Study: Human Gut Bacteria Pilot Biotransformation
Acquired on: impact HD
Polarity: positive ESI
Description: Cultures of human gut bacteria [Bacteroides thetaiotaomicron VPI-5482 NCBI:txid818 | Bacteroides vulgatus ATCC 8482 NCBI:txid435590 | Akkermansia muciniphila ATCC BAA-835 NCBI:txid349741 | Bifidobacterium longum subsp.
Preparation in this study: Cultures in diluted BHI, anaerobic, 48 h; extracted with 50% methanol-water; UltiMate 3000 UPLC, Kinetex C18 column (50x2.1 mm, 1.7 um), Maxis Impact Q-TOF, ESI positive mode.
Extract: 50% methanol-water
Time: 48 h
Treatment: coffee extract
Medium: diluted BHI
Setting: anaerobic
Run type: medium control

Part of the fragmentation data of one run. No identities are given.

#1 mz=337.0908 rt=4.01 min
  337.0905;50
  244.1429;22
  215.9594;34
  197.9456;35
  147.0770;17
  129.0611;22
  120.0370;19
  116.9407;20
  110.0249;100
  70.0077;21

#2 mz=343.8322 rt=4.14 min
  303.1303;4
  262.9642;7
  244.1430;5
  241.2135;19
  240.2092;100
  170.9681;5
  163.0387;7
  110.0266;12
  104.9865;15
  104.9447;7

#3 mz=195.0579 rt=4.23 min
  195.0596;25
  150.9312;5
  139.0266;6
  138.0261;100
  132.9163;10
  123.0007;10
  110.0256;21
  108.9928;4
  83.0058;8

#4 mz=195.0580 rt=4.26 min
  195.0575;19
  150.9316;8
  139.0304;7
  138.0266;100
  132.9169;11
  123.9998;3
  122.9994;13
  110.0247;28
  108.9943;4
  83.0065;8

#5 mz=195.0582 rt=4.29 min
  195.0572;27
  150.9315;8
  142.9114;3
  139.0291;5
  138.0261;100
  132.9174;5
  122.9984;11
  110.0246;27
  83.0077;9

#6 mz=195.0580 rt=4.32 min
  195.0573;28
  150.9304;6
  142.9153;4
  139.0309;7
  138.0260;100
  132.9177;12
  122.9990;14
  110.0253;22
  108.9928;5
  83.0055;3

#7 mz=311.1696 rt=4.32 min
  237.0887;13
  210.0918;8
  209.0896;100
  191.0781;15
  181.0924;4
  181.0169;4
  163.0776;6
  153.0175;22
  149.0212;4
  110.9970;16

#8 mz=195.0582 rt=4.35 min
  195.0573;24
  150.9319;7
  139.0280;7
  138.0257;100
  132.9180;10
  123.0007;14
  110.0255;21
  83.0068;7

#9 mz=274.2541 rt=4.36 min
  274.2542;100
  256.2438;15
  230.2244;6
  194.9712;3
  150.9344;3
  130.9585;5
  106.0382;12
  102.0413;4
  98.9256;6
  88.0237;9

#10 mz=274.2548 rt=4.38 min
  274.2543;100
  256.2423;31
  195.0534;6
  130.9611;7
  110.0261;4
  106.0382;11
  102.0430;5
  98.9257;6
  89.0268;4
  88.0238;13

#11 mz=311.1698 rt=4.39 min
  237.0862;15
  210.0931;17
  209.0897;100
  192.0818;9
  191.0752;11
  181.0890;13
  181.0166;8
  153.0176;28
  104.9870;6
  98.9278;7

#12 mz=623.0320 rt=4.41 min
  623.0318;100
  558.0151;30
  541.0071;10
  540.0025;88
  477.9836;33
  475.9895;18
  455.9816;15
  415.9647;12
  413.9671;13
  393.9621;16

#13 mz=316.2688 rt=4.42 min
  292.9649;15
  256.2404;9
  197.9466;8
  150.0241;8
  149.0224;100
  116.9400;7
  109.0534;10
  107.0400;11
  104.9859;48
  95.0343;16

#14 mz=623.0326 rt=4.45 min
  623.0328;100
  558.0157;30
  540.0034;83
  477.9847;32
  475.9884;20
  455.9802;17
  415.9654;14
  413.9687;12
  393.9601;16
  331.9402;10

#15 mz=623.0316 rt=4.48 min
  623.0321;100
  558.0154;31
  540.0026;91
  477.9831;32
  475.9892;21
  455.9815;16
  415.9646;16
  413.9665;13
  393.9606;19
  331.9384;10

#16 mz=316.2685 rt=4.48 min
  292.9687;13
  149.0220;100
  141.0876;12
  133.0608;12
  123.0746;16
  119.0412;11
  109.0538;12
  104.9861;15
  95.0347;22
  81.0148;18

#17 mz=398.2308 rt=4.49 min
  398.2299;100
  393.9586;5
  147.0384;4
  133.9225;4
  115.9146;12
  104.9450;8

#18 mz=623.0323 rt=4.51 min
  623.0325;100
  558.0151;32
  540.0031;87
  477.9825;33
  475.9867;20
  455.9802;17
  415.9630;12
  413.9683;12
  393.9605;18
  331.9380;9

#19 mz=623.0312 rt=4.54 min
  623.0309;100
  558.0136;26
  541.0043;9
  540.0026;80
  477.9834;30
  475.9881;19
  455.9794;14
  415.9639;12
  413.9688;10
  393.9595;16

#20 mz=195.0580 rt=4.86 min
  195.0572;28
  150.9299;8
  139.0306;9
  138.0262;100
  132.9170;3
  122.9993;14
  110.0252;26
  108.9916;5

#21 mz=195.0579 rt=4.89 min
  195.0583;27
  139.0301;3
  138.0267;100
  132.9189;6
  122.9997;9
  110.0255;18
  90.8966;4
  83.0066;9

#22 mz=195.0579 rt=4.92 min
  195.0574;26
  150.9312;7
  142.9152;4
  138.0262;100
  132.9166;5
  123.0001;9
  110.0258;17
  108.9929;4
  83.0059;5
  72.8810;4

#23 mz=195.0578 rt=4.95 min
  195.0583;30
  150.9305;10
  139.0294;5
  138.0263;100
  132.9181;8
  122.9994;13
  110.0247;25
  108.9920;4
  83.0067;11
  68.9888;4

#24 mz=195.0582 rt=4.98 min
  195.0581;28
  150.9315;7
  139.0270;7
  138.0262;100
  132.9156;5
  122.9987;14
  110.0241;23
  108.9935;6
  90.8952;3
  83.0071;4

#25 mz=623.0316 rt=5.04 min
  623.0322;100
  558.0140;29
  541.0024;10
  540.0027;96
  477.9851;31
  475.9867;18
  455.9809;14
  415.9635;11
  393.9592;17
  331.9383;8

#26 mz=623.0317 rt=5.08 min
  623.0328;99
  558.0142;34
  541.0076;9
  540.0030;100
  477.9846;34
  475.9865;17
  455.9809;17
  415.9656;14
  413.9652;9
  393.9592;21

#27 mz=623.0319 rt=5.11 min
  623.0311;100
  558.0154;33
  540.0029;80
  477.9830;33
  475.9877;20
  455.9817;14
  415.9630;15
  413.9672;11
  393.9605;17
  331.9379;10

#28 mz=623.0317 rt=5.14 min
  623.0324;100
  558.0116;27
  540.0043;83
  477.9831;35
  475.9890;21
  455.9808;14
  415.9634;13
  413.9677;10
  393.9616;13
  331.9413;8

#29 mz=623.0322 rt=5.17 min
  623.0323;100
  558.0143;34
  541.0074;11
  540.0028;91
  477.9848;35
  475.9885;19
  455.9810;19
  415.9641;13
  413.9673;14
  393.9601;16

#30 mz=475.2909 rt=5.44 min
  419.2291;7
  364.1658;23
  363.1608;57
  308.0981;17
  307.0929;100
  252.0267;7
  251.0249;58
  186.9658;4
  107.9217;8
  104.9478;4
